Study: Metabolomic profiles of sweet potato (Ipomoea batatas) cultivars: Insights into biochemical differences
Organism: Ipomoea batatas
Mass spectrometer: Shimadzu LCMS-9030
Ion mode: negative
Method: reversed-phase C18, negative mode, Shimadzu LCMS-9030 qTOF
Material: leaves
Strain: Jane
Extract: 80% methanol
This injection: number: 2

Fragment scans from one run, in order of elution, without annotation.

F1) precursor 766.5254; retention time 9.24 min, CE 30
766.522  100
766.534  73

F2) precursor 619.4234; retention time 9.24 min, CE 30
191.140  100

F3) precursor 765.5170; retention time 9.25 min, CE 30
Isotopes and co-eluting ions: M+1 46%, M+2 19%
277.218  10
765.521  100

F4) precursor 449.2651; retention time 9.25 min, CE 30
281.248  100
418.559  16

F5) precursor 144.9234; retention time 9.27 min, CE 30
100.933  100
143.310  29

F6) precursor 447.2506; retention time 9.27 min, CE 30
279.232  100

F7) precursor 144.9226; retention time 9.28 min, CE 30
100.934  100

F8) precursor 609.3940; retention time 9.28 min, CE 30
264.671  100

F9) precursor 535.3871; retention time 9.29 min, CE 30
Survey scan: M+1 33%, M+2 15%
489.382  100

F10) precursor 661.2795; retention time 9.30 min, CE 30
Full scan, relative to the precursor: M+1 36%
152.996  100
171.006  87
255.235  51
433.224  19
433.243  22
661.279  22

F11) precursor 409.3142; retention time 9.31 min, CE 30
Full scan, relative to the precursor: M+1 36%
365.300  4
409.312  100

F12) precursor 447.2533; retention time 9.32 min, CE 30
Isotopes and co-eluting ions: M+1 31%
279.233  100

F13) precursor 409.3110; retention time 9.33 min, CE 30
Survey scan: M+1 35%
409.312  100

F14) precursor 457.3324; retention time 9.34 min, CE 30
117.035  15
161.026  5
313.255  22
331.268  8
367.306  5
385.314  100
457.332  16

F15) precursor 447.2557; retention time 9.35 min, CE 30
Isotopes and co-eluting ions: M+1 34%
229.831  7
279.232  100

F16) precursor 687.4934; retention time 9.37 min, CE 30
255.233  95
280.237  100

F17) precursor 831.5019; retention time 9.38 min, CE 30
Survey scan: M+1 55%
831.503  100

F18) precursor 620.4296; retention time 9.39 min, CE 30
530.649  100

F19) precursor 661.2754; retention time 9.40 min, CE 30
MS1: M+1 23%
152.995  94
171.007  100
255.233  78
313.292  13
433.234  31
661.279  58

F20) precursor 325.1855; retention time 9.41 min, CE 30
183.012  100
325.185  91

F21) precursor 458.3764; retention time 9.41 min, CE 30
314.258  19
385.315  42
386.317  100
458.377  49

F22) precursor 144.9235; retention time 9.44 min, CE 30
100.934  100

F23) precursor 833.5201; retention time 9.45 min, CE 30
239.535  13
833.520  100

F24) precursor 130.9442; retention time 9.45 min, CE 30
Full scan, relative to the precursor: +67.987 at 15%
100.933  100

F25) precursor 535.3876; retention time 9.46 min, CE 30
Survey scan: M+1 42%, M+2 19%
146.306  22
489.386  100

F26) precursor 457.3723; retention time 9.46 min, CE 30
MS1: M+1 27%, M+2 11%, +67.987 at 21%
295.245  4
313.257  19
385.315  100
457.374  37

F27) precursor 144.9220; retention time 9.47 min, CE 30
100.931  100
102.288  61

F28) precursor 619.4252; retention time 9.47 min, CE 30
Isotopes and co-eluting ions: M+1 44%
169.515  100

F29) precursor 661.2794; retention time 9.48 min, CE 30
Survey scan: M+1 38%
152.996  83
171.005  100
255.232  67
433.237  27
661.282  34

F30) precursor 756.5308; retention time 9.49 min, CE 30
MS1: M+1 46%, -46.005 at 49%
710.529  100

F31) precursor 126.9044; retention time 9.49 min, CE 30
126.905  100

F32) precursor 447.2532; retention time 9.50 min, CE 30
279.235  100

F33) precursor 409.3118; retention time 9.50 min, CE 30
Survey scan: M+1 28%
409.313  100

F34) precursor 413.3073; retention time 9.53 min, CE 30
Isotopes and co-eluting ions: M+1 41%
145.030  44
413.307  100

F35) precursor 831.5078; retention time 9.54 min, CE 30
255.237  14
391.227  16
522.799  6
831.508  100

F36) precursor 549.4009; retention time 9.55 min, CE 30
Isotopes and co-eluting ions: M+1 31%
135.554  100

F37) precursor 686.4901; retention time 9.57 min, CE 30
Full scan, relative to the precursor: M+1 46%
255.230  30
279.233  84
280.237  100
398.926  9

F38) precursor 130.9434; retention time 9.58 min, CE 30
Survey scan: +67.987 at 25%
100.934  100

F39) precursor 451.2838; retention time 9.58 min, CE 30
283.262  100

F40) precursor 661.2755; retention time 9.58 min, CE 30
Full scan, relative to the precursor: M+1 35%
152.997  95
171.006  100
255.234  65
433.238  53
489.262  17

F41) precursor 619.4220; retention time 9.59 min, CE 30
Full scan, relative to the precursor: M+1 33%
134.668  100

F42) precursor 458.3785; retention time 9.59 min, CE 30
385.316  22
386.318  100
458.375  32

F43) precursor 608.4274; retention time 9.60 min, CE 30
145.076  100

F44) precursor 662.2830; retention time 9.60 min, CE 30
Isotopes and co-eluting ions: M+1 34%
152.995  100
255.233  79

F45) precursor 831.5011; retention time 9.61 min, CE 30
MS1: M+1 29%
831.473  15
831.502  100

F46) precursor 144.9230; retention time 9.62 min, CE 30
100.933  100

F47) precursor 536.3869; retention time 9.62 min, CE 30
129.906  87
143.998  100

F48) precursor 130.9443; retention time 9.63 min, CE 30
100.933  100

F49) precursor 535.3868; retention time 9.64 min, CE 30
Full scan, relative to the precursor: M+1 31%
489.381  100

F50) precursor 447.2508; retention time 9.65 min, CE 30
279.234  100

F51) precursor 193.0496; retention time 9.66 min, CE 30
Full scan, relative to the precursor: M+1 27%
133.030  100

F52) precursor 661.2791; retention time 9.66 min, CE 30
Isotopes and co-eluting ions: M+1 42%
152.995  55
171.006  100
255.232  83
433.233  73
661.282  35

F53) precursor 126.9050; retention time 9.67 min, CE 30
126.904  100

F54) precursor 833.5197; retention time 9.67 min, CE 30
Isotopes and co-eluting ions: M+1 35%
484.321  9
585.735  12
833.526  100

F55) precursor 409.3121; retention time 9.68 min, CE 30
409.312  100

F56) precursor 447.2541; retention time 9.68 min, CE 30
279.234  100

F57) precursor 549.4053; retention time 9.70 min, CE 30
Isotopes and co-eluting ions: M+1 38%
410.469  100

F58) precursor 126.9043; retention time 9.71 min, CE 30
126.906  100

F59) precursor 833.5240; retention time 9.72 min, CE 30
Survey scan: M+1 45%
833.517  100

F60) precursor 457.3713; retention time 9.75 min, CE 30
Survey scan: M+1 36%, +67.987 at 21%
295.250  6
313.259  12
367.299  8
385.315  100
457.375  30
